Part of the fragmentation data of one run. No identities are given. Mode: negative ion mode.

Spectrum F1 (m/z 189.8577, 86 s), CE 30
Major: 143.8648
Minor: 61.9882 102.9486 146.9385 161.8754 189.8575

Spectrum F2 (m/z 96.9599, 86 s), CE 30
Major: 96.9598
Minor: 78.9589

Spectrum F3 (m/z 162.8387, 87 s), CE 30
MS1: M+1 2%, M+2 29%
Major: 162.8386
Minor: 44.9981 59.0137 73.0295 91.0551 119.0501

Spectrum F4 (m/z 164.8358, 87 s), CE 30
Major: 164.8358
Minor: 40.9803 79.8891 79.9573 80.9651 87.8663 93.0346 96.9597 147.0448

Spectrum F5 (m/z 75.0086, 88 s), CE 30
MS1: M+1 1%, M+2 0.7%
Major: 75.0086
Minor: 72.9929

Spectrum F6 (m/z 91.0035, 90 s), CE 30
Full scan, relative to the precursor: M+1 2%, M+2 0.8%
Major: 44.9981

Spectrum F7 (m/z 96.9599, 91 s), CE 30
Major: 96.9598
Minor: 78.9589

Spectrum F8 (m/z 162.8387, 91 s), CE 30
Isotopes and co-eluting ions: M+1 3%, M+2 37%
Major: 162.8386
Minor: 44.9982 59.0138 73.0294 91.0553 119.0497

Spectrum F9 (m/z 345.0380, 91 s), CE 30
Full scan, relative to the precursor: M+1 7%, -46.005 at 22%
Major: 137.0241 299.0329
Minor: 61.9827 74.0246 96.9600 98.9563 154.9464 170.9410 183.9702 198.9359 219.0223 255.0415 298.9891 299.0775

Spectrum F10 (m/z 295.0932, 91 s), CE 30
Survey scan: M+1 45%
Major: 113.0353 127.0513 180.0658 191.0823 215.0821 216.0664 233.0931 260.0547 277.0822
Minor: 55.9921 89.0245 126.0435 163.0393 254.1101

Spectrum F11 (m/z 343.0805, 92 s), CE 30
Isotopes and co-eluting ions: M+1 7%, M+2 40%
Major: 96.9599 297.0373
Minor: 152.8948 196.8846 200.9705 254.0356 254.8357 305.0353 307.0357

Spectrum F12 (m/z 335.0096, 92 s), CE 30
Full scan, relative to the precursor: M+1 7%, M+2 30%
Major: 217.9307 299.0325
Minor: 80.0288 88.9879 116.1271 137.0250 144.9432 166.7945 183.9698 188.9491 267.0968 298.9908 335.0100

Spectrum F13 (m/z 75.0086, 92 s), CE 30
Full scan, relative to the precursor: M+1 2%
Major: 75.0086
Minor: 72.9929

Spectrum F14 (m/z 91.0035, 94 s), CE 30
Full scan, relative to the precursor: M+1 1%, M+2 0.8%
Major: 44.9981

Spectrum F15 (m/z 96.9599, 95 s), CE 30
Major: 96.9599
Minor: 78.9589

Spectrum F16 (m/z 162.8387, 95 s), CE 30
Major: 162.8387
Minor: 44.9979 59.0135 73.0292 91.0551 119.0504

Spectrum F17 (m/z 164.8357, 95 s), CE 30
Major: 164.8358
Minor: 79.9573 80.9649 96.9598 108.9553 120.0449 121.0290 122.9807 136.9327 147.0450

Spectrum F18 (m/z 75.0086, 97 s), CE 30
Major: 75.0086
Minor: 72.9930

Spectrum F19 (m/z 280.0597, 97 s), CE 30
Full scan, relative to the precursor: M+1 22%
Major: 128.0353 129.0392 156.8085 164.0574

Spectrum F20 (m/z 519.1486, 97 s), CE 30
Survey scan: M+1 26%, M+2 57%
Major: 72.8980 128.0355 148.0444 259.0763 277.0852 464.8759

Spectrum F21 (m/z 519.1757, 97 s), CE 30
Major: 96.3683 128.0353 219.4999 277.0854

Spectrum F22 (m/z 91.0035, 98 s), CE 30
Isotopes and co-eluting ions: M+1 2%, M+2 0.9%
Major: 44.9981

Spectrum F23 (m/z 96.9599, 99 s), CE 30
Major: 96.9599
Minor: 78.9589

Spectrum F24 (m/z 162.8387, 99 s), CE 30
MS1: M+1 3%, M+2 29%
Major: 162.8387
Minor: 59.0138 85.0289 91.0552 119.0504

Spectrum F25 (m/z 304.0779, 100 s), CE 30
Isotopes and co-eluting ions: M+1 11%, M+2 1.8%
Major: 61.9882

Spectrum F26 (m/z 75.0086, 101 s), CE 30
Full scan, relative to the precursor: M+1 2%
Major: 75.0086
Minor: 72.9930

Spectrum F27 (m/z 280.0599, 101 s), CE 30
Major: 87.9326 105.5329 150.0381 164.0581

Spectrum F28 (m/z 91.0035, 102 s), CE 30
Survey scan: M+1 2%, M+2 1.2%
Major: 44.9981

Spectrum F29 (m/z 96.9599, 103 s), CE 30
Major: 96.9599
Minor: 78.9589

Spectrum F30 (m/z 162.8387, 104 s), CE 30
Major: 162.8387
Minor: 59.0138 73.0295 91.0552 119.0499

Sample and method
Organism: Mus musculus
Acquired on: Thermo Orbitrap Exploris 120
Time: 8 weeks
Material: ileal contents
Dose: 24 mg/kg
Treatment: sodium fluoride (gavage)
Strain: C57BL/6J
Extract: 80% methanol-water
Title: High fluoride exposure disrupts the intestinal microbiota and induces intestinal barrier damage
